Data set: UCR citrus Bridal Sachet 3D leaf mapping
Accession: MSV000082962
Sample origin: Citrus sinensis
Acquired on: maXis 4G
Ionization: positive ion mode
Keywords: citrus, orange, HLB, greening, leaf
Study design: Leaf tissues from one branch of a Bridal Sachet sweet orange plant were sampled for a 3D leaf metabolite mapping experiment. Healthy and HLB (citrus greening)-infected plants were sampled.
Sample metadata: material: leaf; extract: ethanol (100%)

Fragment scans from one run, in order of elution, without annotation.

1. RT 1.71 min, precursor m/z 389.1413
	109.0528, 7
	127.0369, 5
	130.0203, 6
	133.0963, 8
	145.0250, 21
	147.0324, 12
	149.0579, 8
	155.9707, 5
	167.0602, 9
	176.8413, 4
	177.0113, 8
	177.0534, 100
	178.0521, 12
	224.9901, 6
	227.1288, 9
	285.0950, 4
	303.1006, 8
	303.1319, 3
	304.0506, 3
	317.0814, 7
	319.8800, 6
	342.9326, 5
	372.2375, 6
	373.0813, 8
	387.1424, 6
	389.1425, 42

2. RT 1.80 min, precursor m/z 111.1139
	86.9985, 23
	88.9452, 5
	99.0102, 7
	111.1135, 100

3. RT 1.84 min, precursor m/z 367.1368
	126.9955, 3
	147.0462, 6
	162.1297, 4
	178.0466, 4
	179.1031, 3
	208.1144, 7
	241.1315, 3
	249.1049, 3
	262.0225, 6
	263.1243, 24
	263.1787, 2
	264.1303, 6
	275.1303, 3
	298.8860, 4
	305.1114, 2
	305.1384, 13
	306.1307, 4
	357.0642, 2
	363.1014, 2
	365.1293, 3
	365.1779, 4
	367.1410, 100

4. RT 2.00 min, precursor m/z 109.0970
	86.9998, 18
	92.1715, 4
	96.0036, 17
	98.5074, 20
	107.5175, 15
	109.0974, 100

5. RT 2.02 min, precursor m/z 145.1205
	81.0650, 7
	109.0963, 88
	120.9881, 8
	121.9621, 10
	122.0171, 8
	127.1077, 100
	128.1114, 17
	145.1167, 12

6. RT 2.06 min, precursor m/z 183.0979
	90.9420, 14
	106.9419, 13
	107.0849, 5
	108.9587, 13
	112.9503, 8
	113.9635, 15
	125.9653, 10
	126.9950, 12
	141.9539, 36
	143.9955, 7
	147.1103, 12
	150.9554, 8
	159.9691, 100
	160.9039, 6
	160.9772, 5
	161.9625, 15
	164.9433, 12
	166.0859, 14
	175.0326, 16
	177.9789, 23
	183.0962, 58

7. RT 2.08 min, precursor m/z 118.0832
	95.9784, 10
	105.0371, 8
	118.0845, 100

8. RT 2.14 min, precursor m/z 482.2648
	110.1017, 12
	157.0986, 24
	173.1050, 10
	176.0676, 8
	177.0518, 32
	207.0563, 23
	207.0808, 19
	245.0206, 15
	249.1127, 12
	267.0689, 16
	287.2144, 13
	299.0905, 15
	301.1439, 27
	317.2060, 18
	320.1636, 19
	347.1970, 10
	348.1595, 18
	348.9418, 11
	365.1384, 15
	367.0125, 13
	368.0040, 12
	375.0156, 14
	404.9883, 16
	412.9174, 19
	415.9150, 9
	433.1775, 11
	441.1478, 20
	448.1282, 12
	479.1902, 8
	482.2685, 100

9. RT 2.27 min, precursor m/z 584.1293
	103.0350, 13
	148.0519, 17
	176.9823, 10
	217.0512, 11
	231.7314, 12
	259.0600, 12
	284.0663, 14
	313.0741, 40
	314.0684, 14
	316.0779, 14
	317.0797, 10
	355.0805, 9
	367.0812, 13
	379.0709, 12
	384.0397, 12
	387.0390, 21
	399.0384, 12
	400.1070, 12
	405.0509, 23
	413.0355, 12
	415.1080, 24
	417.0584, 19
	417.1000, 17
	429.0480, 17
	433.1245, 13
	452.0899, 11
	455.0988, 71
	456.1048, 11
	501.0635, 10
	509.0941, 12
	518.1071, 40
	523.2547, 10
	541.2562, 15
	551.1246, 10
	567.1524, 10
	584.1292, 100

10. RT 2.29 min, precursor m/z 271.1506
	89.0576, 6
	112.9959, 7
	121.0969, 5
	149.0072, 5
	168.1121, 8
	191.0573, 8
	199.0288, 7
	248.9019, 7
	249.1185, 6
	253.0412, 4
	271.1513, 100

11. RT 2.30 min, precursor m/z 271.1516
	132.0404, 4
	145.9781, 3
	146.0513, 3
	169.9943, 3
	177.0316, 4
	191.0173, 3
	192.1369, 5
	207.0663, 2
	229.0709, 4
	234.9886, 3
	237.1123, 3
	255.1504, 3
	261.1483, 3
	269.0788, 3
	271.1529, 100

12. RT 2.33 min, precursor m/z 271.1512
	201.0808, 3
	226.9978, 3
	237.0181, 2
	247.0616, 3
	247.0887, 6
	266.9131, 3
	268.9498, 2
	271.1514, 100

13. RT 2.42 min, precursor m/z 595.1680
	145.0289, 8
	163.9050, 6
	177.0482, 12
	178.0557, 10
	230.0016, 6
	245.0631, 7
	287.0586, 24
	288.0466, 9
	298.0582, 7
	301.0645, 6
	313.0739, 30
	314.0786, 13
	325.0711, 9
	327.0879, 8
	328.0607, 22
	339.0858, 13
	343.0845, 100
	344.0890, 22
	351.0839, 7
	367.0874, 25
	379.0837, 7
	397.0898, 9
	398.1834, 7
	409.0845, 15
	427.1043, 20
	433.1151, 8
	445.1176, 26
	445.1545, 8
	446.1239, 24
	449.1134, 15
	450.1147, 7
	463.1233, 87
	464.1242, 24
	485.1476, 6
	569.9485, 7
	595.1754, 59

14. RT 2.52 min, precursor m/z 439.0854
	101.0572, 12
	105.0122, 9
	115.0529, 6
	135.1121, 8
	136.1151, 10
	198.0095, 7
	198.9672, 9
	201.0166, 7
	227.0124, 9
	230.0221, 9
	234.1185, 13
	245.0418, 14
	255.1416, 12
	258.9861, 10
	267.0779, 10
	283.1160, 8
	286.8288, 9
	287.2600, 7
	293.0473, 8
	298.7909, 13
	305.2121, 8
	338.0609, 14
	340.2084, 10
	348.4166, 10
	352.3996, 13
	353.0466, 12
	353.0805, 8
	357.0706, 9
	364.0656, 6
	377.0964, 8
	392.0678, 10
	407.0591, 21
	408.0680, 19
	436.7390, 9
	437.2105, 7
	439.0861, 100

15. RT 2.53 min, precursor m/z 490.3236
	89.0555, 13
	103.0702, 25
	120.8782, 4
	121.1200, 5
	131.0646, 4
	133.0816, 26
	134.0688, 5
	145.0188, 4
	145.0513, 7
	147.0992, 14
	152.9811, 3
	175.0879, 4
	177.1228, 7
	178.1158, 4
	179.0117, 4
	191.1499, 4
	206.0887, 4
	221.1395, 4
	231.0508, 4
	231.1165, 5
	235.1526, 5
	236.1578, 4
	249.0596, 7
	279.0782, 4
	279.1824, 6
	281.0499, 4
	290.1174, 3
	367.0919, 6
	367.2282, 4
	385.1298, 6
	385.2658, 5
	473.2977, 100
	474.2996, 19
	475.2890, 7
	479.7889, 4
	490.3266, 96

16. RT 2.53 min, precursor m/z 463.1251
	140.0727, 8
	151.0430, 7
	153.1261, 9
	177.0376, 8
	269.1271, 10
	286.0866, 9
	287.0464, 10
	298.0482, 18
	308.1202, 10
	312.0600, 8
	313.0720, 87
	314.0806, 16
	324.0628, 13
	328.0549, 11
	338.0777, 12
	343.0804, 100
	344.0866, 25
	352.0837, 12
	355.1084, 8
	367.0825, 20
	368.0789, 20
	379.0709, 12
	381.0965, 10
	391.0655, 14
	397.0922, 40
	409.1018, 28
	410.0913, 10
	411.1007, 12
	427.0585, 9
	427.1051, 37
	428.1117, 13
	429.1133, 12
	432.5082, 9
	445.1224, 41
	446.1210, 11
	447.1030, 8

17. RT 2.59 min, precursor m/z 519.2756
	95.0821, 14
	105.0665, 8
	109.0787, 10
	121.1007, 8
	139.1079, 12
	143.0812, 11
	149.0925, 10
	153.0159, 8
	158.0773, 13
	158.9719, 9
	160.0743, 27
	161.0748, 11
	163.0687, 11
	175.1082, 8
	177.0433, 9
	207.0756, 11
	215.1352, 13
	234.1670, 15
	237.1886, 13
	244.1000, 10
	255.1858, 9
	260.0132, 11
	277.0967, 12
	292.1095, 8
	301.0916, 14
	354.1236, 14
	369.1661, 8
	370.0009, 9
	381.0654, 11
	382.0633, 12
	395.1410, 8
	423.8871, 9
	430.3637, 15
	442.0117, 12
	479.1697, 8
	519.2725, 100

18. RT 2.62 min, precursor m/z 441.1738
	95.0816, 6
	117.9984, 4
	132.9581, 8
	159.0242, 5
	173.1314, 5
	175.1396, 4
	199.8626, 3
	227.0452, 4
	232.0810, 5
	268.7818, 5
	284.1008, 7
	289.0605, 4
	309.1903, 4
	337.1032, 3
	351.7855, 6
	373.9871, 6
	379.1640, 9
	394.0584, 7
	396.1442, 5
	397.1839, 29
	398.1858, 13
	399.8837, 3
	415.8596, 3
	423.1809, 5
	427.0661, 7
	427.1902, 3
	439.1642, 5
	439.2675, 4
	441.1776, 100

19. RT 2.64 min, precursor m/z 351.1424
	102.0601, 3
	107.0805, 5
	126.9987, 22
	136.9874, 3
	141.0872, 3
	143.0913, 4
	145.0266, 3
	203.0127, 5
	203.9405, 3
	207.0648, 3
	215.0546, 3
	229.1149, 3
	243.1973, 3
	247.1325, 95
	248.1395, 12
	249.1447, 6
	251.9783, 4
	253.1667, 3
	261.0555, 3
	261.0777, 2
	262.1907, 2
	265.1297, 6
	266.1503, 2
	285.9015, 3
	301.1701, 3
	320.0727, 3
	322.9450, 2
	327.9573, 2
	349.1382, 4
	351.1425, 100

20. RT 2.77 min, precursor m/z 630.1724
	85.0239, 13
	129.0514, 13
	147.0639, 8
	153.0161, 16
	154.0253, 3
	177.0532, 16
	179.0318, 3
	219.0222, 4
	233.0130, 3
	245.0420, 3
	254.0601, 3
	281.0625, 3
	303.0871, 100
	304.0925, 14
	325.0779, 3
	326.0111, 3
	327.0849, 5
	331.0732, 3
	331.0965, 4
	359.0500, 8
	369.0980, 4
	377.0576, 13
	395.0655, 9
	396.0747, 3
	431.1367, 7
	449.1481, 16
	450.1428, 5
	465.1400, 16
	466.1473, 6
	476.1147, 74
	477.1195, 18
	479.1322, 4
	483.1130, 3
	485.1304, 5
	611.2037, 4
	630.1682, 37

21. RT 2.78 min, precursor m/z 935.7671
	85.0234, 6
	129.0508, 10
	147.0650, 7
	153.0164, 18
	177.0529, 7
	179.0345, 4
	219.0173, 7
	301.0725, 8
	303.0870, 100
	304.0928, 12
	305.0900, 6
	325.0765, 6
	345.0941, 12
	359.0444, 18
	369.0889, 5
	377.0550, 20
	395.0659, 22
	431.1322, 9
	432.1318, 5
	449.1437, 23
	465.1435, 20
	466.1409, 10
	476.1130, 28
	477.1153, 5
	503.0897, 5
	521.0946, 10
	611.1896, 6
	630.1705, 40
	630.6710, 33
	631.1870, 13
	633.1927, 7
	649.1348, 9
	667.1525, 46
	668.1698, 10
	685.1618, 16
	686.1818, 5

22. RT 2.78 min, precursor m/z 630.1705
	85.0236, 16
	129.0508, 10
	145.0537, 4
	153.0162, 20
	177.0519, 11
	243.0697, 4
	263.0587, 5
	271.0139, 5
	303.0867, 100
	304.0881, 22
	315.0872, 4
	325.0663, 6
	331.1008, 13
	341.0367, 5
	344.0182, 6
	345.0972, 8
	346.1055, 4
	359.0473, 4
	377.0598, 8
	395.0681, 18
	396.0698, 4
	413.1316, 4
	431.1389, 4
	449.1467, 23
	450.1457, 5
	465.1446, 16
	466.1445, 6
	476.1161, 66
	477.1186, 18
	479.1192, 3
	483.1117, 6
	503.0927, 5
	521.0919, 3
	549.1459, 3
	611.1915, 6
	630.1718, 39

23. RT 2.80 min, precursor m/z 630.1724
	85.0240, 13
	127.0389, 6
	129.0533, 15
	147.0631, 10
	148.0679, 4
	153.0160, 31
	177.0536, 14
	207.0420, 8
	219.0172, 8
	243.0198, 4
	263.0591, 7
	281.0686, 5
	286.0484, 6
	301.0688, 8
	302.0720, 6
	303.0438, 5
	303.0866, 100
	304.0948, 23
	305.0930, 5
	331.0926, 12
	345.0980, 7
	375.0352, 5
	377.0485, 17
	413.0183, 4
	413.1212, 9
	431.1331, 5
	449.1413, 14
	465.1502, 10
	466.1347, 13
	475.1201, 7
	476.1176, 49
	477.1213, 15
	483.1167, 5
	503.0787, 5
	628.3431, 4
	630.1727, 23

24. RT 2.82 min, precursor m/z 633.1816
	83.0449, 4
	85.0304, 4
	148.0692, 5
	176.0703, 3
	177.0171, 3
	207.0633, 5
	228.0942, 3
	271.1411, 4
	275.1096, 4
	286.0301, 5
	301.0721, 22
	303.0851, 3
	324.0096, 3
	331.1032, 13
	333.0134, 4
	333.1027, 3
	342.0401, 5
	354.1744, 3
	359.0430, 5
	361.0511, 5
	377.0626, 4
	404.1307, 4
	445.4026, 5
	465.9594, 3
	470.1063, 4
	477.1194, 4
	484.0975, 4
	548.2438, 4
	559.6642, 3
	578.2320, 3
	609.1691, 3
	630.1722, 5
	630.7103, 4
	631.0815, 3
	631.1654, 100
	633.1851, 81

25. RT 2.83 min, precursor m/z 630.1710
	81.0315, 12
	129.0510, 10
	131.0455, 10
	147.0632, 19
	153.0182, 15
	160.0701, 9
	177.0490, 18
	193.0820, 10
	201.0027, 24
	272.9110, 10
	286.0445, 24
	287.0880, 9
	301.0703, 100
	303.0853, 51
	323.0502, 11
	327.1590, 11
	331.1093, 10
	338.1100, 9
	359.0360, 11
	375.0498, 24
	378.0532, 10
	393.0564, 28
	395.0730, 11
	449.1471, 14
	463.1223, 23
	465.1423, 30
	465.2627, 11
	475.1075, 15
	478.0961, 11
	501.0713, 11
	503.1006, 10
	506.1325, 10
	523.6645, 10
	546.0773, 12
	557.2158, 11
	628.4559, 9

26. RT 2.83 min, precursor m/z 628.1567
	85.0168, 21
	153.0137, 39
	176.0710, 20
	180.0074, 23
	219.0199, 31
	258.0490, 30
	287.0543, 23
	301.0742, 74
	302.0618, 24
	302.0851, 30
	303.0862, 100
	304.0898, 24
	305.0937, 19
	317.0489, 20
	319.1469, 24
	329.1022, 18
	331.0948, 20
	345.0894, 27
	359.2769, 29
	375.0264, 32
	382.1360, 27
	393.0468, 40
	397.0099, 18
	421.0898, 18
	463.1257, 56
	467.1145, 19
	470.4952, 24
	479.4012, 18
	499.0968, 18
	507.1628, 18
	551.6675, 21
	605.1790, 21
	605.2149, 27
	609.1774, 37
	610.1914, 18
	628.1544, 18

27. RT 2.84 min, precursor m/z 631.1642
	85.0089, 14
	130.0821, 14
	146.0501, 9
	147.0676, 12
	153.0146, 18
	168.9047, 9
	177.0516, 10
	214.9289, 10
	217.0139, 10
	285.0826, 14
	286.0478, 28
	301.0705, 27
	303.0851, 36
	306.0928, 11
	309.0257, 11
	311.1613, 14
	323.0544, 12
	326.9834, 11
	331.0984, 9
	331.1241, 11
	339.1585, 9
	340.0247, 11
	344.2860, 9
	376.0480, 11
	379.0420, 12
	449.1315, 14
	457.0468, 13
	463.1268, 16
	466.1034, 16
	475.0880, 11
	484.1100, 9
	488.9331, 9
	503.4996, 10
	506.9391, 10
	598.9702, 11
	631.1683, 100

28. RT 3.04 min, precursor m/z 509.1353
	129.0473, 8
	145.0785, 8
	146.0774, 10
	147.0926, 8
	149.0887, 12
	167.1073, 8
	175.0377, 19
	187.0906, 9
	189.0999, 11
	192.0851, 10
	203.0162, 8
	204.0661, 9
	207.0684, 20
	232.8717, 7
	242.1758, 12
	272.1102, 8
	279.2691, 9
	287.0580, 8
	289.1234, 8
	307.1266, 21
	310.9786, 9
	342.2018, 8
	343.9041, 10
	360.0495, 15
	370.1252, 8
	372.0437, 7
	411.0612, 8
	430.1015, 11
	433.1599, 10
	433.1778, 15
	436.1035, 12
	451.1730, 12
	455.5029, 9
	461.9493, 12
	494.1755, 100
	500.1104, 11

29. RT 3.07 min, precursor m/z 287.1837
	151.0155, 8
	186.9851, 4
	202.8682, 4
	229.9302, 8
	244.0937, 9
	245.0436, 4
	245.1056, 8
	263.0054, 10
	263.0619, 6
	277.1688, 15
	287.1826, 100

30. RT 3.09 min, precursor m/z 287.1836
	141.9580, 6
	158.9711, 7
	161.9968, 4
	162.0447, 6
	169.0165, 18
	217.0704, 6
	221.0780, 5
	238.0443, 10
	245.0023, 4
	270.0716, 9
	272.1418, 6
	287.1829, 100
